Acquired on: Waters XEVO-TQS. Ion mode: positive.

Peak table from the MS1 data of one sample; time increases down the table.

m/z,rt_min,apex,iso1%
526.352,7.39,6.2e7,-
525.840,7.39,5.9e7,-
525.904,7.39,5.9e7,-
482.058,7.39,5.8e7,-
482.122,7.39,5.8e7,-
525.776,7.39,5.6e7,-
482.250,7.39,5.4e7,-
482.186,7.39,5.4e7,-
482.314,7.39,5.1e7,-
526.480,7.39,4.7e7,-
145.823,7.39,4.1e7,-
761.071,7.43,4.4e7,-
761.199,7.43,4.2e7,-
717.225,7.43,4.1e7,-
717.033,7.43,4.1e7,-
145.951,7.43,4.0e7,-
145.887,7.43,4.0e7,-
146.079,7.43,3.6e7,-
145.567,7.43,3.6e7,-
146.015,7.43,3.6e7,-
145.503,7.43,3.6e7,-
672.675,7.46,5.5e7,-
672.739,7.46,5.4e7,-
672.803,7.46,5.3e7,-
672.867,7.46,5.2e7,-
716.969,7.46,4.9e7,-
717.161,7.46,4.7e7,-
672.931,7.46,4.7e7,-
716.905,7.46,4.6e7,-
672.995,7.46,4.5e7,-
673.187,7.46,4.1e7,-
673.123,7.46,4.0e7,-
671.587,7.46,4.0e7,-
717.289,7.46,3.8e7,-
145.439,7.46,3.5e7,-
628.445,7.49,8.2e7,-
627.677,7.49,6.9e7,-
628.637,7.49,6.4e7,-
672.611,7.49,6.3e7,-
628.701,7.49,6.2e7,-
